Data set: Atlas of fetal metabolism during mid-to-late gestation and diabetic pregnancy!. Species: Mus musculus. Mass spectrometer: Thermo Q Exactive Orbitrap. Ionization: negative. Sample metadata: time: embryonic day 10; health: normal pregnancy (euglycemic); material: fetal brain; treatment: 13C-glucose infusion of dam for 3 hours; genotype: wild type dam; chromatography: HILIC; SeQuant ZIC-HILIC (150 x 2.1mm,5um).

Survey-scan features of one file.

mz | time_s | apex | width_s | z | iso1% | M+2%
134.0348 | 579 | 6.8e4 | 19 | - | - | -
505.8585 | 579 | 6.7e4 | 19 | - | - | -
576.9437 | 579 | 6.5e4 | 25 | 2 | 69 | -
506.1008 | 579 | 5.4e4 | 22 | - | - | -
135.0386 | 579 | 5.1e4 | 19 | - | - | -
178.0441 | 579 | 4.7e4 | 19 | - | - | -
408.0088 | 579 | 4.6e4 | 16 | - | - | -
407.0055 | 579 | 4.4e4 | 19 | - | - | -
346.0533 | 579 | 4.0e4 | 32 | - | - | -
274.0143 | 579 | 3.9e4 | 16 | - | - | -
524.9569 | 579 | 3.5e4 | 16 | - | - | -
641.9069 | 579 | 3.3e4 | 35 | - | - | -
370.9871 | 579 | 2.7e4 | 13 | - | - | -
645.9177 | 579 | 2.6e4 | 29 | - | - | -
210.9993 | 579 | 2.3e4 | 16 | - | - | -
126.0288 | 579 | 1.7e4 | 25 | - | - | -
158.0073 | 579 | 1.7e4 | 22 | - | - | -
141.0899 | 579 | 1.5e4 | 494 | - | - | -
467.0405 | 582 | 1.4e5 | 19 | 1 | 38 | -
182.9870 | 582 | 8.3e4 | 44 | - | - | -
308.9759 | 582 | 7.9e4 | 19 | - | - | -
230.9947 | 582 | 7.0e4 | 19 | - | - | -
766.0126 | 582 | 5.7e4 | 13 | 1 | 50 | -
435.0624 | 582 | 5.3e4 | 13 | - | - | -
360.0068 | 582 | 5.3e4 | 16 | - | - | -
254.9891 | 582 | 3.9e4 | 16 | - | - | -
317.0967 | 582 | 3.1e4 | 13 | - | - | -
332.9773 | 582 | 2.3e4 | 13 | - | - | -
538.9459 | 582 | 2.2e4 | 13 | - | - | -
139.0049 | 582 | 2.2e4 | 49 | - | - | -
535.9428 | 582 | 2.1e4 | 22 | - | - | -
222.0058 | 582 | 1.9e4 | 13 | - | - | -
439.0158 | 582 | 1.4e4 | 13 | - | - | -
135.0122 | 585 | 1.0e5 | 25 | - | - | -
742.0630 | 585 | 9.4e4 | 19 | 1 | 32 | -
549.9339 | 585 | 6.8e4 | 32 | 1 | 30 | -
135.0339 | 585 | 6.8e4 | 38 | - | - | -
198.9862 | 585 | 6.0e4 | 22 | - | - | -
373.0973 | 585 | 6.0e4 | 16 | - | - | -
363.0170 | 585 | 5.9e4 | 19 | - | - | -
454.9727 | 585 | 4.2e4 | 19 | - | - | -
416.9629 | 585 | 3.3e4 | 19 | - | - | -
310.9859 | 585 | 2.9e4 | 32 | - | - | -
313.0325 | 585 | 2.8e4 | 42 | - | - | -
745.8889 | 585 | 2.7e4 | 38 | - | - | -
378.9783 | 585 | 2.5e4 | 16 | - | - | -
160.9600 | 585 | 1.4e4 | 13 | - | - | -
349.0516 | 588 | 6.3e4 | 22 | - | - | -
184.9658 | 588 | 4.2e4 | 67 | - | - | -
339.0337 | 588 | 3.8e4 | 35 | - | - | -
396.0141 | 588 | 3.5e4 | 19 | - | - | -
309.5042 | 588 | 3.4e4 | 16 | - | - | -
388.9628 | 588 | 2.5e4 | 26 | - | - | -
407.0498 | 588 | 2.3e4 | 16 | - | - | -
663.8885 | 588 | 1.7e4 | 19 | - | - | -
254.2470 | 588 | 1.5e4 | 353 | - | - | -
269.2467 | 588 | 1.3e4 | 63 | - | - | -
274.1390 | 591 | 2.4e5 | 19 | 1 | 12 | -
393.0047 | 591 | 1.8e5 | 19 | 1 | 19 | 9
149.0070 | 591 | 8.4e4 | 23 | - | - | -
316.0317 | 591 | 8.2e4 | 23 | - | - | -
302.1448 | 591 | 7.8e4 | 19 | - | - | -
647.9108 | 591 | 6.7e4 | 35 | 1 | 33 | -
262.9610 | 591 | 3.8e4 | 23 | - | - | -
225.0131 | 591 | 3.2e4 | 33 | - | - | -
314.8778 | 591 | 2.9e4 | 26 | - | - | -
404.0505 | 591 | 2.3e4 | 30 | - | - | -
136.0132 | 591 | 2.3e4 | 19 | - | - | -
372.1150 | 591 | 2.1e4 | 16 | - | - | -
587.9334 | 591 | 2.0e4 | 19 | - | - | -
342.9267 | 591 | 1.5e4 | 16 | - | - | -
272.9220 | 591 | 1.4e4 | 13 | - | - | -
151.0359 | 595 | 2.3e5 | 16 | 2 | 12 | -
511.1011 | 595 | 1.2e5 | 13 | - | - | -
194.9038 | 595 | 6.6e4 | 16 | - | - | -
116.9265 | 595 | 5.1e4 | 13 | - | - | -
563.1085 | 595 | 4.5e4 | 16 | - | - | -
215.0542 | 595 | 2.4e4 | 33 | - | - | -
303.0228 | 595 | 1.7e4 | 17 | - | - | -
216.9138 | 595 | 1.5e4 | 13 | - | - | -
199.0957 | 595 | 1.3e4 | 154 | - | - | -
489.0725 | 598 | 2.4e5 | 16 | 1 | 26 | 15
174.9448 | 598 | 1.6e5 | 30 | - | - | -
216.9263 | 598 | 1.4e5 | 23 | - | - | -
288.0817 | 598 | 1.3e5 | 23 | 1 | 14 | -
187.9936 | 598 | 1.2e5 | 30 | - | - | -
461.0236 | 598 | 1.1e5 | 16 | - | - | -
130.0308 | 598 | 7.9e4 | 16 | - | - | -
325.0628 | 598 | 7.5e4 | 17 | - | - | -
314.9031 | 598 | 7.4e4 | 23 | - | - | -
282.9604 | 598 | 6.4e4 | 23 | - | - | -
443.0131 | 598 | 6.3e4 | 16 | - | - | -
154.9729 | 598 | 5.8e4 | 17 | - | - | -
459.0622 | 598 | 5.4e4 | 13 | - | - | -
492.0826 | 598 | 5.2e4 | 13 | - | - | -
607.1697 | 598 | 5.1e4 | 17 | - | - | -
423.0391 | 598 | 5.1e4 | 13 | - | - | -
326.9786 | 598 | 5.0e4 | 17 | - | - | -
260.1230 | 598 | 4.4e4 | 16 | - | - | -
495.1068 | 598 | 3.4e4 | 17 | - | - | -
475.0836 | 598 | 2.0e4 | 13 | - | - | -
252.0371 | 598 | 1.7e4 | 20 | - | - | -
513.1183 | 598 | 1.7e4 | 14 | - | - | -
406.0311 | 598 | 1.6e4 | 20 | - | - | -
281.2466 | 598 | 1.3e4 | 234 | - | - | -
263.0396 | 598 | 1.3e4 | 23 | - | - | -
134.9234 | 598 | 1.2e4 | 17 | - | - | -
402.0078 | 601 | 2.0e5 | 23 | 1 | 12 | -
338.0638 | 601 | 1.8e5 | 17 | - | - | -
168.9791 | 601 | 1.2e5 | 20 | - | - | -
182.0075 | 601 | 5.7e4 | 20 | - | - | -
330.0205 | 601 | 3.5e4 | 20 | - | - | -
252.9223 | 601 | 3.2e4 | 30 | - | - | -
238.9084 | 601 | 3.0e4 | 17 | - | - | -
336.8849 | 601 | 2.5e4 | 16 | - | - | -
176.9399 | 601 | 2.1e4 | 17 | - | - | -
220.8977 | 601 | 2.1e4 | 13 | - | - | -
196.9268 | 601 | 1.8e4 | 26 | - | - | -
224.9137 | 601 | 1.7e4 | 14 | - | - | -
192.9175 | 601 | 1.6e4 | 26 | - | - | -
232.9004 | 601 | 1.3e4 | 16 | - | - | -
285.9706 | 601 | 1.3e4 | 13 | - | - | -
166.9552 | 601 | 1.0e4 | 14 | - | - | -
195.0059 | 605 | 6.4e4 | 17 | - | - | -
505.0731 | 605 | 4.7e4 | 17 | - | - | -
211.9944 | 605 | 4.6e4 | 17 | - | - | -
667.5233 | 605 | 2.4e4 | 14 | - | - | -
169.1212 | 605 | 1.0e4 | 27 | - | - | -
236.0214 | 608 | 2.5e5 | 17 | - | - | -
200.9842 | 608 | 1.8e5 | 20 | - | - | -
289.0657 | 608 | 1.4e5 | 17 | - | - | -
313.0017 | 608 | 1.4e5 | 30 | - | - | -
96.9582 | 608 | 1.3e5 | 23 | - | - | -
118.9966 | 608 | 9.6e4 | 33 | - | - | -
611.1813 | 608 | 4.7e4 | 17 | - | - | -
312.0053 | 608 | 3.8e4 | 30 | - | - | -
753.0794 | 608 | 3.8e4 | 24 | - | - | -
618.5343 | 608 | 3.4e4 | 14 | - | - | -
271.0552 | 608 | 3.2e4 | 13 | - | - | -
390.9783 | 608 | 3.1e4 | 30 | - | - | -
179.0176 | 608 | 1.7e4 | 20 | - | - | -
920.2016 | 608 | 1.7e4 | 17 | - | - | -
629.5265 | 608 | 1.6e4 | 17 | - | - | -
217.0697 | 608 | 1.4e4 | 17 | - | - | -
308.0699 | 608 | 1.3e4 | 47 | - | - | -
731.0981 | 612 | 1.7e5 | 20 | 1 | 27 | 12
667.0595 | 612 | 1.6e5 | 20 | 1 | 38 | 49
306.0648 | 612 | 1.3e5 | 17 | 2 | 34 | -
254.9797 | 612 | 1.1e5 | 20 | - | - | -
569.5471 | 612 | 6.0e4 | 20 | 2 | 59 | -
655.1054 | 612 | 5.1e4 | 20 | - | - | -
829.0738 | 612 | 4.7e4 | 17 | - | - | -
649.0934 | 612 | 4.3e4 | 17 | 1 | 39 | -
333.0259 | 612 | 3.9e4 | 17 | 2 | 41 | -
807.0934 | 612 | 3.7e4 | 20 | - | - | -
822.2270 | 612 | 3.1e4 | 17 | - | - | -
205.0331 | 612 | 2.9e4 | 46 | - | - | -
318.0916 | 612 | 2.7e4 | 17 | - | - | -
747.0659 | 612 | 2.7e4 | 17 | - | - | -
720.1035 | 612 | 2.3e4 | 13 | - | - | -
100.9860 | 612 | 2.2e4 | 20 | - | - | -
304.0587 | 612 | 2.1e4 | 17 | - | - | -
682.1069 | 612 | 2.0e4 | 17 | - | - | -
78.7920 | 612 | 2.0e4 | 13 | - | - | -
184.0593 | 612 | 1.8e4 | 65 | - | - | -
70.3480 | 612 | 1.7e4 | 13 | - | - | -
139.0379 | 612 | 1.6e4 | 17 | - | - | -
380.0123 | 612 | 1.6e4 | 17 | - | - | -
851.0528 | 612 | 1.5e4 | 17 | - | - | -
123.9001 | 612 | 1.4e4 | 95 | - | - | -
198.9898 | 612 | 1.1e4 | 20 | - | - | -
588.0704 | 615 | 2.3e5 | 17 | 1 | 25 | 13
353.0018 | 615 | 1.8e5 | 17 | - | - | -
371.5354 | 615 | 9.1e4 | 20 | 2 | 25 | -
262.9513 | 615 | 8.4e4 | 17 | - | - | -
307.1489 | 615 | 8.2e4 | 34 | - | - | -
209.9739 | 615 | 7.9e4 | 17 | - | - | -
156.0029 | 615 | 6.1e4 | 20 | - | - | -
88.9766 | 615 | 5.1e4 | 13 | - | - | -
320.0597 | 615 | 4.2e4 | 17 | - | - | -
293.5319 | 615 | 4.2e4 | 17 | - | - | -
175.9965 | 615 | 4.0e4 | 17 | - | - | -
275.0862 | 615 | 3.3e4 | 17 | - | - | -
132.9930 | 615 | 2.9e4 | 14 | - | - | -
112.0132 | 615 | 2.3e4 | 17 | - | - | -
181.0236 | 615 | 1.2e4 | 13 | - | - | -
148.0594 | 615 | 1.1e4 | 44 | - | - | -
535.0801 | 618 | 3.0e5 | 20 | 2 | 42 | -
210.9702 | 618 | 2.8e5 | 17 | - | - | -
186.9628 | 618 | 2.2e5 | 20 | - | - | -
288.9476 | 618 | 1.7e5 | 20 | - | - | -
744.0786 | 618 | 1.4e5 | 20 | 1 | 29 | -
610.1084 | 618 | 1.1e5 | 17 | - | - | -
200.9633 | 618 | 8.7e4 | 14 | - | - | -
228.9191 | 618 | 6.5e4 | 20 | - | - | -
714.2390 | 618 | 6.5e4 | 17 | - | - | -
270.9371 | 618 | 5.7e4 | 17 | - | - | -
110.9680 | 618 | 5.4e4 | 14 | - | - | -
287.9511 | 618 | 4.9e4 | 17 | - | - | -
356.3845 | 618 | 4.3e4 | 24 | 3 | 61 | -
267.0367 | 618 | 4.0e4 | 14 | - | - | -
208.9447 | 618 | 3.8e4 | 17 | - | - | -
554.1187 | 618 | 2.7e4 | 14 | - | - | -
366.9239 | 618 | 2.7e4 | 14 | - | - | -
812.2136 | 618 | 2.3e4 | 14 | - | - | -
243.4702 | 618 | 2.3e4 | 20 | - | - | -
281.0495 | 618 | 1.9e4 | 14 | - | - | -
300.0736 | 618 | 1.7e4 | 14 | - | - | -
289.9471 | 618 | 1.5e4 | 14 | - | - | -
204.9969 | 621 | 3.0e5 | 24 | 1 | 7 | -
201.1336 | 621 | 2.1e5 | 24 | 1 | 8 | -
261.0709 | 621 | 1.8e5 | 17 | 1 | 11 | -
182.9544 | 621 | 6.7e4 | 174 | - | - | -
465.9785 | 621 | 4.4e4 | 24 | - | - | -
304.5507 | 621 | 3.1e4 | 20 | - | - | -
201.0385 | 621 | 2.7e4 | 24 | - | - | -
298.0438 | 621 | 2.0e4 | 17 | - | - | -
198.0024 | 621 | 1.9e4 | 24 | - | - | -
252.4755 | 621 | 1.6e4 | 13 | - | - | -
116.9809 | 621 | 1.5e4 | 17 | - | - | -
169.9831 | 625 | 1.4e5 | 17 | - | - | -
246.0599 | 625 | 7.0e4 | 17 | - | - | -
208.9355 | 625 | 5.7e4 | 14 | - | - | -
140.9642 | 625 | 5.2e4 | 20 | - | - | -
404.0404 | 625 | 4.2e4 | 14 | - | - | -
244.9505 | 625 | 2.8e4 | 17 | - | - | -
170.9913 | 625 | 2.8e4 | 14 | - | - | -
180.9791 | 625 | 1.9e4 | 27 | - | - | -
452.0789 | 625 | 1.8e4 | 17 | - | - | -
336.8754 | 625 | 1.6e4 | 14 | - | - | -
377.0100 | 625 | 1.5e4 | 17 | - | - | -
203.0539 | 625 | 1.4e4 | 27 | - | - | -
172.0958 | 625 | 1.0e4 | 27 | - | - | -
118.9400 | 628 | 2.7e5 | 17 | - | - | -
267.9506 | 628 | 1.5e5 | 14 | - | - | -
270.9234 | 628 | 1.4e5 | 17 | - | - | -
216.9166 | 628 | 1.3e5 | 21 | - | - | -
344.0265 | 628 | 1.0e5 | 14 | - | - | -
308.0456 | 628 | 1.0e5 | 21 | - | - | -
298.0248 | 628 | 9.5e4 | 14 | - | - | -
176.9244 | 628 | 9.4e4 | 14 | - | - | -
247.0552 | 628 | 9.3e4 | 21 | - | - | -
282.9510 | 628 | 8.9e4 | 17 | - | - | -
306.9954 | 628 | 8.1e4 | 17 | - | - | -
194.8963 | 628 | 8.0e4 | 13 | - | - | -
254.9018 | 628 | 7.0e4 | 17 | - | - | -
252.9128 | 628 | 6.8e4 | 17 | - | - | -
97.9575 | 628 | 6.2e4 | 17 | - | - | -
272.9124 | 628 | 5.9e4 | 17 | - | - | -
232.8814 | 628 | 5.3e4 | 14 | - | - | -
158.9323 | 628 | 5.0e4 | 24 | - | - | -
136.9379 | 628 | 4.5e4 | 14 | - | - | -
314.8935 | 628 | 3.9e4 | 21 | - | - | -
152.9155 | 628 | 3.6e4 | 17 | - | - | -
304.9798 | 628 | 3.6e4 | 17 | - | - | -
336.8656 | 628 | 3.5e4 | 14 | - | - | -
238.8989 | 628 | 3.4e4 | 17 | - | - | -
395.0847 | 628 | 3.4e4 | 21 | - | - | -
298.0343 | 628 | 3.2e4 | 14 | - | - | -
182.9731 | 628 | 2.9e4 | 169 | - | - | -
406.0123 | 628 | 2.3e4 | 21 | - | - | -
136.9505 | 628 | 2.2e4 | 14 | - | - | -
134.9139 | 628 | 2.0e4 | 14 | - | - | -
218.9421 | 628 | 1.8e4 | 17 | - | - | -
285.9610 | 628 | 1.8e4 | 14 | - | - | -
232.8908 | 628 | 1.7e4 | 14 | - | - | -
195.9248 | 632 | 1.5e5 | 13 | - | - | -
176.9148 | 632 | 6.1e4 | 13 | - | - | -
96.9612 | 632 | 3.7e4 | 17 | - | - | -
348.8999 | 632 | 3.6e4 | 17 | - | - | -
79.9552 | 632 | 3.5e4 | 21 | - | - | -
96.9522 | 632 | 2.6e4 | 17 | - | - | -
105.9339 | 632 | 2.6e4 | 208 | - | - | -
123.9444 | 632 | 1.9e4 | 13 | - | - | -
86.0228 | 632 | 1.6e4 | 180 | - | - | -
232.9225 | 632 | 1.6e4 | 27 | - | - | -
143.0104 | 632 | 1.3e4 | 488 | - | - | -
275.0154 | 635 | 4.4e4 | 24 | - | - | -
254.9890 | 635 | 4.0e4 | 17 | - | - | -
96.9785 | 635 | 1.8e4 | 58 | - | - | -
144.0645 | 635 | 1.3e4 | 157 | - | - | -
487.9741 | 639 | 1.8e5 | 20 | 1 | 30 | 10
131.0238 | 639 | 1.1e5 | 10 | - | - | -
493.9417 | 639 | 9.5e4 | 20 | 2 | 65 | -
602.8998 | 639 | 7.2e4 | 24 | 1 | 48 | -
111.0179 | 639 | 5.4e4 | 34 | - | - | -
98.9649 | 639 | 5.1e4 | 475 | - | - | -
265.4653 | 639 | 5.0e4 | 24 | 2 | 41 | -
520.9026 | 639 | 4.6e4 | 24 | 1 | 31 | -
240.9748 | 639 | 3.8e4 | 20 | - | - | -
254.4684 | 639 | 3.7e4 | 20 | 2 | 41 | -
624.8835 | 639 | 3.5e4 | 24 | 1 | 46 | -
542.9263 | 639 | 3.4e4 | 16 | - | - | -
392.9004 | 639 | 3.3e4 | 24 | - | - | -
505.4302 | 639 | 2.9e4 | 16 | - | - | -
586.0562 | 639 | 2.7e4 | 14 | - | - | -
482.9934 | 639 | 2.7e4 | 16 | - | - | -
700.8777 | 639 | 2.4e4 | 27 | - | - | -
230.9616 | 639 | 2.3e4 | 20 | - | - | -
358.9995 | 639 | 2.2e4 | 17 | - | - | -
564.9081 | 639 | 1.8e4 | 20 | - | - | -
408.0083 | 639 | 1.5e4 | 13 | - | - | -
197.0072 | 639 | 1.4e4 | 20 | - | - | -
129.9982 | 639 | 1.3e4 | 485 | - | - | -
536.8768 | 639 | 1.2e4 | 20 | - | - | -
402.9918 | 642 | 2.7e5 | 20 | 1 | 24 | 14
176.0173 | 642 | 2.5e5 | 20 | - | - | -
507.9365 | 642 | 1.3e5 | 20 | 1 | 51 | -
526.9064 | 642 | 9.1e4 | 24 | 1 | 39 | -
253.4652 | 642 | 8.0e4 | 20 | 2 | 54 | -
252.9580 | 642 | 7.6e4 | 20 | - | - | -
290.9654 | 642 | 6.6e4 | 20 | - | - | -
86.0309 | 642 | 6.6e4 | 20 | - | - | -
177.0209 | 642 | 6.4e4 | 20 | - | - | -
509.9434 | 642 | 6.2e4 | 24 | 1 | 31 | -
522.9370 | 642 | 4.5e4 | 24 | 1 | 30 | -
158.9228 | 642 | 3.9e4 | 24 | - | - | -
191.0033 | 642 | 3.9e4 | 20 | - | - | -
696.9522 | 642 | 3.1e4 | 13 | - | - | -
273.4627 | 642 | 3.0e4 | 20 | - | - | -
323.0259 | 642 | 3.0e4 | 27 | - | - | -
445.0238 | 642 | 2.9e4 | 16 | - | - | -
184.9507 | 642 | 2.5e4 | 85 | - | - | -
406.0013 | 642 | 2.4e4 | 16 | - | - | -
182.9785 | 642 | 2.3e4 | 40 | - | - | -
496.4495 | 642 | 1.8e4 | 16 | - | - | -
542.8853 | 642 | 1.3e4 | 16 | - | - | -
221.1161 | 642 | 1.2e4 | 103 | - | - | -
167.0517 | 642 | 1.0e4 | 20 | - | - | -
112.0101 | 646 | 2.9e5 | 23 | - | - | -
212.9871 | 646 | 2.9e5 | 20 | 1 | 16 | 15
195.0313 | 646 | 2.8e5 | 41 | 1 | 16 | -
230.9976 | 646 | 2.7e5 | 20 | 1 | 19 | 15
85.0276 | 646 | 2.4e5 | 20 | - | - | -
372.9678 | 646 | 1.3e5 | 23 | 1 | 30 | 19
113.0134 | 646 | 1.1e5 | 23 | - | - | -
293.9950 | 646 | 9.4e4 | 27 | - | - | -
182.9536 | 646 | 7.0e4 | 143 | - | - | -
217.0136 | 646 | 6.1e4 | 17 | - | - | -
310.9643 | 646 | 4.8e4 | 27 | - | - | -
132.0273 | 646 | 4.7e4 | 20 | - | - | -
172.9817 | 646 | 4.5e4 | 17 | - | - | -
371.9717 | 646 | 4.0e4 | 20 | - | - | -
182.9449 | 646 | 2.9e4 | 27 | - | - | -
114.0169 | 646 | 2.7e4 | 23 | - | - | -
88.0100 | 646 | 2.7e4 | 23 | - | - | -
246.9751 | 646 | 2.6e4 | 24 | - | - | -
126.9867 | 646 | 2.6e4 | 20 | - | - | -
172.9911 | 646 | 1.7e4 | 13 | - | - | -
183.0282 | 646 | 1.2e4 | 20 | - | - | -
184.9420 | 646 | 1.0e4 | 17 | - | - | -
191.0464 | 649 | 2.0e5 | 41 | 1 | 23 | 16
190.9905 | 649 | 1.7e5 | 48 | - | - | -
87.0068 | 649 | 1.5e5 | 34 | - | - | -
191.0489 | 649 | 1.2e5 | 20 | - | - | -
212.9995 | 649 | 1.2e5 | 27 | 1 | 26 | 36
366.0236 | 649 | 8.7e4 | 17 | 1 | 21 | 17
262.0549 | 649 | 8.6e4 | 20 | - | - | -
191.0319 | 649 | 6.4e4 | 24 | - | - | -
604.0648 | 649 | 6.1e4 | 20 | 1 | 46 | -
191.0378 | 649 | 4.7e4 | 20 | - | - | -
300.9482 | 649 | 3.7e4 | 27 | - | - | -
234.9817 | 649 | 3.6e4 | 44 | - | - | -
332.9457 | 649 | 2.6e4 | 23 | - | - | -
187.0224 | 649 | 2.5e4 | 20 | - | - | -
405.0255 | 649 | 2.3e4 | 17 | - | - | -
182.9754 | 649 | 2.2e4 | 127 | - | - | -
606.0713 | 649 | 2.1e4 | 20 | - | - | -
406.0303 | 649 | 1.8e4 | 37 | - | - | -
155.1057 | 649 | 1.7e4 | 265 | - | - | -
189.0389 | 649 | 1.3e4 | 20 | - | - | -
408.9526 | 649 | 1.3e4 | 30 | - | - | -
112.9973 | 649 | 1.1e4 | 110 | - | - | -
264.1585 | 649 | 1.0e4 | 93 | - | - | -
191.0266 | 652 | 1.7e5 | 41 | 1 | 18 | -
191.0248 | 652 | 1.2e5 | 30 | - | - | -
191.0293 | 652 | 6.5e4 | 44 | - | - | -
190.9475 | 652 | 5.2e4 | 13 | - | - | -
310.9759 | 652 | 5.1e4 | 41 | 1 | 33 | -
190.9817 | 652 | 4.9e4 | 30 | - | - | -
252.9797 | 652 | 4.8e4 | 24 | - | - | -
192.0301 | 652 | 4.4e4 | 37 | - | - | -
191.0882 | 652 | 3.3e4 | 24 | - | - | -
182.9285 | 652 | 2.5e4 | 41 | - | - | -
191.0561 | 652 | 2.5e4 | 23 | - | - | -
332.9578 | 652 | 2.0e4 | 41 | - | - | -
169.0850 | 652 | 1.7e4 | 99 | - | - | -
129.0366 | 652 | 1.2e4 | 424 | - | - | -
139.9968 | 655 | 4.2e4 | 17 | - | - | -
341.9959 | 655 | 4.2e4 | 30 | - | - | -
154.9634 | 655 | 3.1e4 | 17 | - | - | -
299.0263 | 655 | 1.6e4 | 14 | - | - | -
173.0433 | 655 | 1.6e4 | 160 | - | - | -
193.1058 | 655 | 1.4e4 | 452 | - | - | -
142.0852 | 655 | 1.3e4 | 87 | - | - | -
338.9860 | 659 | 2.2e5 | 34 | 1 | 27 | 21
503.9413 | 659 | 2.2e5 | 27 | 1 | 35 | -
175.0227 | 659 | 1.5e5 | 24 | - | - | -
191.0438 | 659 | 1.0e5 | 14 | - | - | -
260.4730 | 659 | 7.6e4 | 27 | 2 | 26 | -
